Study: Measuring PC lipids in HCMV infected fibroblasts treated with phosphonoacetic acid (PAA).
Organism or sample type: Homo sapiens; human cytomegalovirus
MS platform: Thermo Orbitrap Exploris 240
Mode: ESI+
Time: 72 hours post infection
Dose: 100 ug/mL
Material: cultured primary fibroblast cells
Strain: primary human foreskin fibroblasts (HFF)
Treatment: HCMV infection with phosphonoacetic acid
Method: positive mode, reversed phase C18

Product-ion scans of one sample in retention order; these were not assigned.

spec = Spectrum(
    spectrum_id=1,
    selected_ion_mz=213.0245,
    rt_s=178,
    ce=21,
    MZ=[201.0245,203.0851,183.0145,213.0250,124.8396,48.9241,89.0754,85.9981],
    I=[1.00,0.39,0.20,0.09,0.07,0.06,0.06,0.06]
)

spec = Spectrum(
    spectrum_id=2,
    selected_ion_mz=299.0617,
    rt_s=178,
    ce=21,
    MZ=[203.0853,299.0615,210.0145,139.9547,258.1749],
    I=[1.00,0.40,0.15,0.15,0.13]
)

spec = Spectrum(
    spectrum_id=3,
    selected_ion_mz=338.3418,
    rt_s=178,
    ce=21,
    MZ=[338.3415,66.0920,298.3634,314.2388,51.0094,69.0637,268.9830],
    I=[1.00,0.09,0.09,0.09,0.09,0.08,0.08]
)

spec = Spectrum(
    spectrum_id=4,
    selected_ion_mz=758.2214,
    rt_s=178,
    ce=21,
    MZ=[758.2211,299.0618,359.0290,415.0367,429.0876,503.1067,281.0515,355.0697,221.0840,149.0450,239.0949,167.0556,225.0427,363.6659],
    I=[1.00,0.33,0.16,0.11,0.11,0.11,0.10,0.08,0.07,0.05,0.05,0.05,0.04,0.03]
)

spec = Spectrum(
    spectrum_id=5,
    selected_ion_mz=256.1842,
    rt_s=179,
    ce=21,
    MZ=[256.1843,194.0093,88.0756],
    I=[1.00,0.12,0.05]
)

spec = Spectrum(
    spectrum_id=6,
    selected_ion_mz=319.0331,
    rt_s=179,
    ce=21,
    MZ=[305.0168,319.0329,275.0070],
    I=[1.00,0.58,0.39]
)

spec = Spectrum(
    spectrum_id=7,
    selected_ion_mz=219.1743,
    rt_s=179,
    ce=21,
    MZ=[219.1742,52.9944,116.9601,168.1345],
    I=[1.00,0.04,0.04,0.04]
)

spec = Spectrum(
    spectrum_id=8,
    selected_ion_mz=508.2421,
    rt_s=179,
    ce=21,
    MZ=[318.9414,141.1247,470.6609,120.9527,88.1087],
    I=[1.00,0.97,0.82,0.78,0.77]
)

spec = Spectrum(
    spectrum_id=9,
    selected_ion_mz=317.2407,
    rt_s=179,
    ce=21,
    MZ=[203.0859,299.1624,104.8679,52.9984,240.9298],
    I=[1.00,0.24,0.18,0.18,0.17]
)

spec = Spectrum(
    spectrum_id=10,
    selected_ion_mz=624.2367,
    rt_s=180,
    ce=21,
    MZ=[624.2357,239.0942,83.0477,148.8226],
    I=[1.00,0.33,0.32,0.27]
)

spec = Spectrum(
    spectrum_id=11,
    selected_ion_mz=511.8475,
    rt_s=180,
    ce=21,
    MZ=[203.0851,286.0194,122.9383,238.2044,57.9547,129.0332,497.5915,121.9282],
    I=[1.00,0.17,0.16,0.15,0.15,0.14,0.14,0.13]
)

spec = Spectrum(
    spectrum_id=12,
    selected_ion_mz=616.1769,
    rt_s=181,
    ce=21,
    MZ=[616.1755,109.9506,72.0607,196.1998,142.1673],
    I=[1.00,0.05,0.05,0.04,0.04]
)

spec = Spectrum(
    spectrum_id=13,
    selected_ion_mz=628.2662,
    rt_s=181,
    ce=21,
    MZ=[596.3105,112.0706,429.0876,78.9773,145.1631],
    I=[1.00,0.95,0.92,0.80,0.74]
)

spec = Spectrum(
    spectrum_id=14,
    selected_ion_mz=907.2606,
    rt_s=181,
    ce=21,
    MZ=[503.0266,355.0687,218.0620,196.0812,452.3456,562.6774,376.9997,530.6647,271.2668],
    I=[1.00,0.94,0.91,0.88,0.88,0.87,0.84,0.80,0.75]
)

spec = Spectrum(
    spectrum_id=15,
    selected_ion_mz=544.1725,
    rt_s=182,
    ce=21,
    MZ=[247.0906,91.0828,74.9862],
    I=[1.00,0.97,0.81]
)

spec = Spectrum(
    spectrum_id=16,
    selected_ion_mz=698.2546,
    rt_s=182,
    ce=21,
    MZ=[698.2553,221.0845,225.0428,295.1027,239.0950,225.7845,228.1282,445.2381,140.0977,103.8882,245.1861,243.9936],
    I=[1.00,0.65,0.48,0.44,0.31,0.25,0.24,0.23,0.21,0.20,0.19,0.19]
)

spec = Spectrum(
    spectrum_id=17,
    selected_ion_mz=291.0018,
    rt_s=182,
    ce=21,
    MZ=[291.0023,276.9860,221.1536,80.9480,255.8174,171.7871,72.0094,54.0609,80.0574],
    I=[1.00,0.71,0.38,0.28,0.24,0.23,0.22,0.22,0.21]
)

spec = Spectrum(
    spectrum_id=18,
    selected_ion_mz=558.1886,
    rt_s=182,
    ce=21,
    MZ=[62.6432,531.5026,60.1613,214.5176,110.6540,112.8021],
    I=[1.00,0.95,0.93,0.93,0.93,0.92]
)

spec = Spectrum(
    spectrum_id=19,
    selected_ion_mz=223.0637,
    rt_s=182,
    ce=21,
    MZ=[223.0636,203.0852,207.0324,149.0237,148.9699,167.8030,62.0392],
    I=[1.00,0.09,0.05,0.03,0.02,0.02,0.02]
)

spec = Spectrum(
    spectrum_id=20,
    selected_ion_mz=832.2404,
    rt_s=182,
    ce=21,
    MZ=[832.2393,355.0699,203.0851,299.0620,221.0843,149.0450,281.0513,289.0356,513.4958,380.7211,263.8913,289.7047,220.1077],
    I=[1.00,0.59,0.32,0.11,0.09,0.08,0.06,0.06,0.05,0.05,0.05,0.05,0.05]
)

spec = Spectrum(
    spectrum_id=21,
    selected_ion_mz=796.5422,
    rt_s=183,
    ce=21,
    MZ=[796.5429,89.0597,127.0630,613.5220,162.9051,339.6620,515.3591,546.5660],
    I=[1.00,0.14,0.09,0.09,0.08,0.08,0.08,0.07]
)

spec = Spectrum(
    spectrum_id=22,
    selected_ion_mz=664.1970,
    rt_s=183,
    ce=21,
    MZ=[203.0851,438.9651,127.9024,240.9244,74.8818,129.1198],
    I=[1.00,0.17,0.17,0.14,0.14,0.14]
)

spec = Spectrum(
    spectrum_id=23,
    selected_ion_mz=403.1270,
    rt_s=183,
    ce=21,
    MZ=[276.9861,403.1279,69.9585,309.3341,80.9481],
    I=[1.00,0.54,0.13,0.13,0.13]
)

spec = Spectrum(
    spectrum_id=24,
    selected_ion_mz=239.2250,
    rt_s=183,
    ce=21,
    MZ=[102.1277,225.0433,105.0267,133.0648,100.9878,207.0341,210.0747],
    I=[1.00,0.10,0.08,0.08,0.07,0.07,0.07]
)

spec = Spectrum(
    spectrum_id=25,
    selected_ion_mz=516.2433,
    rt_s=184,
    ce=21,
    MZ=[516.2432,60.9781,373.9955,61.0688,227.9438,58.0181],
    I=[1.00,0.07,0.07,0.06,0.06,0.06]
)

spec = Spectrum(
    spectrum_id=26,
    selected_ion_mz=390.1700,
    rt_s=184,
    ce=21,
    MZ=[306.0177,390.1711,292.0025,291.0027,305.0170,149.0234,341.7364,298.8710,287.7899,227.2054,276.8030],
    I=[1.00,0.47,0.42,0.21,0.20,0.16,0.15,0.14,0.13,0.13,0.12]
)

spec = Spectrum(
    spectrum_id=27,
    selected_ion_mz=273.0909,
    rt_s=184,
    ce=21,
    MZ=[273.0909,197.0251],
    I=[1.00,0.01]
)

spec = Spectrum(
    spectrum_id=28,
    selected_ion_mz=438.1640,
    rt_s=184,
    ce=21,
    MZ=[79.9137,252.9387,126.8828,65.9123,204.9442],
    I=[1.00,0.90,0.81,0.79,0.76]
)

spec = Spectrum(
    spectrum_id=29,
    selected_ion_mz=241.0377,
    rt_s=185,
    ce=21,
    MZ=[102.1275,241.0375,67.8963,53.9588],
    I=[1.00,0.30,0.21,0.19]
)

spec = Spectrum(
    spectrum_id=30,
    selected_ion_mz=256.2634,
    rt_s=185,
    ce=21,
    MZ=[256.2634,194.0093],
    I=[1.00,0.01]
)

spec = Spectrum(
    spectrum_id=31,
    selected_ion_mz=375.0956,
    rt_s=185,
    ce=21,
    MZ=[291.0017,375.0968,276.9850,309.0133,125.0608,199.0261,133.0126,242.7908,205.8579],
    I=[1.00,0.54,0.47,0.13,0.11,0.11,0.10,0.10,0.10]
)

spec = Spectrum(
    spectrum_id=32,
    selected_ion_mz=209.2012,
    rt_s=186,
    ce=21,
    MZ=[209.2012,149.0231,49.0220,137.9495],
    I=[1.00,0.06,0.02,0.02]
)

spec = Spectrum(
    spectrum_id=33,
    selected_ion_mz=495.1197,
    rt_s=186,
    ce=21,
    MZ=[346.9738,378.9986,421.0471,364.9849,407.0291,80.9477,338.8808,274.9817,221.8934,137.1572],
    I=[1.00,0.21,0.18,0.16,0.11,0.10,0.08,0.08,0.08,0.08]
)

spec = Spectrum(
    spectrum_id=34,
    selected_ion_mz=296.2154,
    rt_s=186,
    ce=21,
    MZ=[296.2159,202.0778,207.1855,125.1074,281.0523,203.0847,128.9040,260.1031,193.8475,181.0701,180.1958],
    I=[1.00,0.56,0.44,0.23,0.17,0.11,0.07,0.07,0.07,0.06,0.06]
)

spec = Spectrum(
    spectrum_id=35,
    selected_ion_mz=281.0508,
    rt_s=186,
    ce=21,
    MZ=[202.0781,281.0516,203.0829,107.8462],
    I=[1.00,0.61,0.31,0.14]
)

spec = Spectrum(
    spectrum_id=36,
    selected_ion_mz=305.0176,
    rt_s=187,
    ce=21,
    MZ=[291.0023,305.0173,203.0850,260.9915,283.9460,87.9657,127.1672,207.8003],
    I=[1.00,0.81,0.35,0.29,0.26,0.22,0.20,0.20]
)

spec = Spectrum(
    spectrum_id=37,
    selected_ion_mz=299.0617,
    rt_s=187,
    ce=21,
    MZ=[299.0614,283.0468,181.0504,153.9827,281.0509,228.1357],
    I=[1.00,0.38,0.36,0.34,0.31,0.29]
)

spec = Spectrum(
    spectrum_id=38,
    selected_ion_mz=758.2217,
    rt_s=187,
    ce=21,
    MZ=[758.2213,299.0616,429.0878,359.0286,355.0699,503.1070,415.0356,281.0515,239.0944,149.0450,167.0552,341.0181,225.0433,221.0845],
    I=[1.00,0.38,0.15,0.15,0.13,0.13,0.12,0.11,0.06,0.04,0.04,0.04,0.04,0.03]
)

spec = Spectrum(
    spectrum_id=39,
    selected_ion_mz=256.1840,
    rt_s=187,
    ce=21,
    MZ=[256.1843,194.0091,88.0757,80.9478],
    I=[1.00,0.12,0.06,0.04]
)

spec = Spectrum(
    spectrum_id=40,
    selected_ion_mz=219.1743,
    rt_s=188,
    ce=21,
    MZ=[219.1742,201.2588,164.9350,176.8136,84.1024,131.1561,49.9110],
    I=[1.00,0.04,0.04,0.04,0.04,0.04,0.04]
)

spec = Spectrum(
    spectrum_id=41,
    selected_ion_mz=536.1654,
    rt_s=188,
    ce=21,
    MZ=[536.1655,299.0628,455.9711,287.3067,70.9907],
    I=[1.00,0.45,0.26,0.26,0.25]
)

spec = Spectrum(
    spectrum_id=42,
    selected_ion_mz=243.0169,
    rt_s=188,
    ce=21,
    MZ=[223.8110,222.7869,89.9075],
    I=[1.00,0.88,0.86]
)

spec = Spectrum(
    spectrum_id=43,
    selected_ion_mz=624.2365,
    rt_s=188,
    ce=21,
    MZ=[624.2340,221.0838,225.0434,239.0952,295.1041,433.9618,106.0903,458.4884,120.1486],
    I=[1.00,0.92,0.89,0.87,0.71,0.53,0.50,0.49,0.46]
)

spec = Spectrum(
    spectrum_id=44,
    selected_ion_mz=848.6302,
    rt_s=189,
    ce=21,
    MZ=[848.6285,117.0911,632.8676,243.8219,661.8245,233.7463],
    I=[1.00,0.15,0.14,0.12,0.12,0.10]
)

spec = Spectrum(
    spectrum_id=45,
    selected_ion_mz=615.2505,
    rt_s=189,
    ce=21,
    MZ=[523.4802,87.9600,575.4569,297.9890,202.8032,141.9967],
    I=[1.00,0.84,0.82,0.77,0.76,0.75]
)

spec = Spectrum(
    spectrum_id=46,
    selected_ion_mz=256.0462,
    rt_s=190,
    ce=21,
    MZ=[256.0456,194.0092,88.0758],
    I=[1.00,0.78,0.22]
)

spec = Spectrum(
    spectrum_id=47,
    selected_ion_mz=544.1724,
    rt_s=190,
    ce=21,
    MZ=[346.9739,375.7651,200.0120,146.9922,283.8295,85.9674],
    I=[1.00,0.80,0.71,0.70,0.65,0.61]
)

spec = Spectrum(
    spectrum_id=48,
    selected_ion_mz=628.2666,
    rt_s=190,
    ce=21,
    MZ=[428.7860,253.1037,252.8422,102.1279,74.0422,88.1201],
    I=[1.00,0.87,0.87,0.81,0.81,0.75]
)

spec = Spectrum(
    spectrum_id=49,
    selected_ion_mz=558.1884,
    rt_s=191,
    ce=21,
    MZ=[357.2431,259.9818,299.1110,474.5026,223.2542,213.9094,72.0517,60.9567,179.7822,279.0731,115.0121,61.9797],
    I=[1.00,0.91,0.86,0.82,0.82,0.79,0.79,0.78,0.77,0.76,0.73,0.66]
)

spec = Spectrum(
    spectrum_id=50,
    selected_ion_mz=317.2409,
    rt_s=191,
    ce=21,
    MZ=[203.0861,299.1613,80.9480,61.0655,81.0641],
    I=[1.00,0.26,0.24,0.21,0.19]
)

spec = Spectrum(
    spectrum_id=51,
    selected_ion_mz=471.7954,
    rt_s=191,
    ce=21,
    MZ=[203.0856,224.9576,84.7043,273.5803,92.2074,53.5881,89.5890,76.2570,106.1608,57.1426,107.0105],
    I=[1.00,0.23,0.23,0.22,0.22,0.22,0.21,0.21,0.21,0.20,0.19]
)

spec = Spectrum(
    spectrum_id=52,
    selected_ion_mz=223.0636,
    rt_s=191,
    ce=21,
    MZ=[223.0637,207.0327,149.0232,155.1639,129.9082,100.0888],
    I=[1.00,0.04,0.03,0.02,0.01,0.01]
)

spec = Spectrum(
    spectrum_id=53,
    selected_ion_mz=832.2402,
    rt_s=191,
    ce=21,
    MZ=[832.2389,355.0705,299.0619,239.0948,221.0845,359.0278,281.0508,429.0919,128.0103,415.0351,285.0085,632.5947,445.2894,155.1929],
    I=[1.00,0.48,0.17,0.11,0.07,0.07,0.07,0.06,0.05,0.05,0.05,0.05,0.04,0.04]
)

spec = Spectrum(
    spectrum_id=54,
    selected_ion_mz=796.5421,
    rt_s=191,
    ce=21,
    MZ=[796.5427,133.0856,277.2148,233.1901,310.3392,241.1140,162.0399],
    I=[1.00,0.16,0.14,0.10,0.09,0.08,0.08]
)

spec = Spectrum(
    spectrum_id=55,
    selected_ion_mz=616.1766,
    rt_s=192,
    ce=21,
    MZ=[616.1772,445.0573,73.0267,419.4333,257.2952,508.0211,206.8968,383.0914,295.9638,164.9365],
    I=[1.00,0.05,0.05,0.05,0.05,0.05,0.05,0.05,0.05,0.04]
)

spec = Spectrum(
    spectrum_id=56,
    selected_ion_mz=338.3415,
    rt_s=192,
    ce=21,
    MZ=[338.3416,202.0778,130.9059,260.0523,224.2329,234.9929,158.0930],
    I=[1.00,0.69,0.13,0.12,0.10,0.10,0.10]
)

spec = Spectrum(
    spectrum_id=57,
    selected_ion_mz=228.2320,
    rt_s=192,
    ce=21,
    MZ=[228.2322,202.0782,204.9270,93.1146,125.1106,193.1584,145.1230,111.0755,61.0793],
    I=[1.00,0.42,0.08,0.07,0.06,0.06,0.06,0.06,0.06]
)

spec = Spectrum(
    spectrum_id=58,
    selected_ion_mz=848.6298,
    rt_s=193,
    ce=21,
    MZ=[202.0779,540.0756,839.5250,116.0358],
    I=[1.00,0.19,0.16,0.16]
)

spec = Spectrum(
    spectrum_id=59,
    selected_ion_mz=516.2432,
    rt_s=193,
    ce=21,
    MZ=[516.2432,286.9609,355.6636,315.3314,81.0478,174.8955,249.9540],
    I=[1.00,0.06,0.06,0.06,0.06,0.06,0.05]
)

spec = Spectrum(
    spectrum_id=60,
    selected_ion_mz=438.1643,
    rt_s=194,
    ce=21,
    MZ=[202.0777,203.0850,258.7458,325.8091,431.1049,276.2574,100.1376,72.0318],
    I=[1.00,0.16,0.15,0.14,0.14,0.13,0.13,0.12]
)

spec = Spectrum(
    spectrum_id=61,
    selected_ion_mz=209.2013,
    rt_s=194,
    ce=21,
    MZ=[209.2011,202.0774,203.0820,149.0231,126.1619,197.9330,199.0752,90.9751,93.9271],
    I=[1.00,0.14,0.04,0.03,0.03,0.02,0.02,0.02,0.02]
)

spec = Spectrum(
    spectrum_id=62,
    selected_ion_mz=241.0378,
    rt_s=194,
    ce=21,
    MZ=[202.0778,102.1278,227.0229,76.0136,53.9170],
    I=[1.00,0.67,0.19,0.15,0.14]
)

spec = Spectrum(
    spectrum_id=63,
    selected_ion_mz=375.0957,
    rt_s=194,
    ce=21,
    MZ=[291.0022,202.0778,375.0956,276.9868,80.9481,203.0842],
    I=[1.00,1.00,0.46,0.21,0.16,0.14]
)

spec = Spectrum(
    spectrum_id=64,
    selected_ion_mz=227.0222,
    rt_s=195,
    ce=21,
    MZ=[202.0782,215.0408,102.1279,203.0825,210.1856,105.9476,74.9216,79.0132],
    I=[1.00,0.35,0.27,0.23,0.21,0.19,0.18,0.17]
)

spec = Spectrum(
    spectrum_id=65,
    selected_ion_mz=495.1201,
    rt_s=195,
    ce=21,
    MZ=[346.9739,203.0858,184.0735,378.9989,421.0480,397.0101,78.9794,147.1945,339.9894,72.8887],
    I=[1.00,0.95,0.66,0.25,0.16,0.15,0.11,0.10,0.09,0.09]
)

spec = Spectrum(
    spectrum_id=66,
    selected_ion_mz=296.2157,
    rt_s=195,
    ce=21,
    MZ=[296.2152,207.1858,203.0849,125.1074,281.0514,197.1123,87.9213,191.8311],
    I=[1.00,0.56,0.44,0.19,0.13,0.07,0.06,0.06]
)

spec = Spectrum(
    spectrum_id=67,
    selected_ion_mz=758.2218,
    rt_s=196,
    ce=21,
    MZ=[758.2215,299.0618,203.0853,359.0285,503.1085,429.0894,415.0369,281.0506,355.0697,239.0951,167.0555,149.0448,225.0432,221.0843],
    I=[1.00,0.32,0.21,0.16,0.15,0.13,0.11,0.11,0.10,0.05,0.05,0.05,0.04,0.04]
)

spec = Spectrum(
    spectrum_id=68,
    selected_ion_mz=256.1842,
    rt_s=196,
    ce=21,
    MZ=[256.1842,194.0093,88.0756],
    I=[1.00,0.14,0.05]
)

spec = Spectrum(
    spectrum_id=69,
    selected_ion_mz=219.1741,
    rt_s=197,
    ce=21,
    MZ=[219.1743,203.0850,98.0317,69.0312,170.8169],
    I=[1.00,0.38,0.04,0.04,0.04]
)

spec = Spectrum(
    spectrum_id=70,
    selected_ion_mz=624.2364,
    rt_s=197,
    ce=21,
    MZ=[624.2350,221.0851,239.0954,478.8678,119.8715,153.0506,83.9973,94.0410,490.4844,322.9290,99.1032],
    I=[1.00,0.59,0.50,0.45,0.41,0.38,0.36,0.35,0.34,0.34,0.33]
)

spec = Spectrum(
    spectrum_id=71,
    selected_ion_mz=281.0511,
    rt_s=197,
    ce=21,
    MZ=[281.0512,82.9448,115.1133,278.1190,127.0277,104.0566,278.0990],
    I=[1.00,0.21,0.18,0.17,0.16,0.15,0.15]
)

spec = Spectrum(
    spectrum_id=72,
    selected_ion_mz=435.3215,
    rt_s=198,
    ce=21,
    MZ=[68.3296,60.2371,54.2651,55.4826,73.3254,105.1957],
    I=[1.00,0.91,0.91,0.87,0.77,0.74]
)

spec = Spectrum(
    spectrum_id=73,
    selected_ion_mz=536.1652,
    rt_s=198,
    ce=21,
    MZ=[536.1656,299.0616,281.0531,428.4508,237.8787,125.9448,468.2355,274.8396,288.8530,273.0569],
    I=[1.00,0.68,0.37,0.36,0.33,0.33,0.33,0.30,0.30,0.29]
)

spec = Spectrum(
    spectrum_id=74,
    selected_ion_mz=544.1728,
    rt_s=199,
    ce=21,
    MZ=[346.9739,425.9409,68.9159,461.4787,92.8898,103.8822,281.0009,66.0501,314.2317],
    I=[1.00,0.80,0.73,0.70,0.69,0.64,0.63,0.58,0.58]
)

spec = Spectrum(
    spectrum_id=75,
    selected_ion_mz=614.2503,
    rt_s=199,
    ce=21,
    MZ=[515.0424,325.3659,302.1824,173.1372,152.1214,406.8027,258.2320,81.0628],
    I=[1.00,0.98,0.93,0.91,0.90,0.88,0.88,0.84]
)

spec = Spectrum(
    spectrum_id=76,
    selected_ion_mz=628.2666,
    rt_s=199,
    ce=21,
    MZ=[302.6239,204.2966,226.4139,256.5513,426.4536,375.6650,336.4345,81.2159,182.7510,150.5557],
    I=[1.00,0.96,0.91,0.86,0.86,0.85,0.82,0.82,0.78,0.76]
)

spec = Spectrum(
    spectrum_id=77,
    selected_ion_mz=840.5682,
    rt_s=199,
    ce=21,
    MZ=[203.0856,840.5665,89.0595,229.0564,284.9017,111.1241,424.9075,176.2029,161.1507],
    I=[1.00,0.80,0.22,0.21,0.21,0.20,0.20,0.19,0.18]
)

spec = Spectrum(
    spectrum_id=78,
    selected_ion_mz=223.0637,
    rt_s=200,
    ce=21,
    MZ=[223.0636,203.0851,149.0230,210.0034,170.8600,61.9164,194.9583],
    I=[1.00,0.10,0.02,0.02,0.02,0.02,0.02]
)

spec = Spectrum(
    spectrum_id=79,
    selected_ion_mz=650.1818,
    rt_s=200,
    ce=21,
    MZ=[527.0560,452.9825,499.0288,504.9214,273.0487,70.0296,272.9565],
    I=[1.00,0.79,0.71,0.63,0.52,0.52,0.52]
)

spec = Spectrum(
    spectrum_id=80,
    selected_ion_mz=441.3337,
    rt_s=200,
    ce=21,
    MZ=[441.3333,318.0788,220.7865,53.0492,84.8759],
    I=[1.00,0.14,0.13,0.12,0.11]
)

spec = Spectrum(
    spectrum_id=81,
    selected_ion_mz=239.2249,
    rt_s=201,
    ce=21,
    MZ=[102.1277,203.0856,97.1278,63.0754],
    I=[1.00,0.65,0.09,0.09]
)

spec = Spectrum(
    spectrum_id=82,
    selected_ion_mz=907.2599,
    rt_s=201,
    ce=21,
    MZ=[355.0660,142.0391,393.7051,696.5676,694.5547],
    I=[1.00,0.86,0.85,0.85,0.80]
)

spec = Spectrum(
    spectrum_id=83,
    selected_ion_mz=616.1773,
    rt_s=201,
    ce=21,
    MZ=[616.1762,232.9080,197.8808,184.7769,399.7074],
    I=[1.00,0.07,0.06,0.06,0.06]
)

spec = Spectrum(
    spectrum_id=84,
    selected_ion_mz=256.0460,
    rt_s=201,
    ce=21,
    MZ=[256.0460,194.0094],
    I=[1.00,0.74]
)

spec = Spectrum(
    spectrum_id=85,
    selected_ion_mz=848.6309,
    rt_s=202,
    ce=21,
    MZ=[203.0851,848.6308,261.2133,105.1183,166.1112,581.1564,224.0231,380.0344,161.1105,135.0877,298.1894,148.0682,223.9408],
    I=[1.00,0.89,0.21,0.20,0.19,0.18,0.18,0.17,0.17,0.17,0.16,0.16,0.16]
)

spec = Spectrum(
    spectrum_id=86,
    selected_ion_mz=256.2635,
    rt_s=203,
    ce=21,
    MZ=[256.2632,194.0094,88.0757],
    I=[1.00,0.02,0.01]
)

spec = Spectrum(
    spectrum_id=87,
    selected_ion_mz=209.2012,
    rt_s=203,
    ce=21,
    MZ=[209.2011,149.0239,205.0406,67.9552,137.9748,131.9332],
    I=[1.00,0.03,0.02,0.02,0.02,0.02]
)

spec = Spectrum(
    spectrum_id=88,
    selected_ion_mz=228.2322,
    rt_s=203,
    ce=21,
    MZ=[228.2324,74.0738],
    I=[1.00,0.06]
)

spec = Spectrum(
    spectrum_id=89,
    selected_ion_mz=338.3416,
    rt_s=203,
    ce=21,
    MZ=[338.3416,164.7977,56.0242,175.0921,65.0175],
    I=[1.00,0.09,0.09,0.08,0.08]
)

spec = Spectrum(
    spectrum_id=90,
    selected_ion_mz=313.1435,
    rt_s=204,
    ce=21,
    MZ=[299.0617,281.0510,209.9642,238.9616],
    I=[1.00,0.23,0.14,0.11]
)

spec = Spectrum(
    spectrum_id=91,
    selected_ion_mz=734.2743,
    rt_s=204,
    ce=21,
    MZ=[88.1121,235.8976,181.7776,260.2185,267.8296,602.7423,395.1437,368.3737,716.6051,380.0356],
    I=[1.00,0.79,0.70,0.68,0.62,0.62,0.60,0.60,0.60,0.57]
)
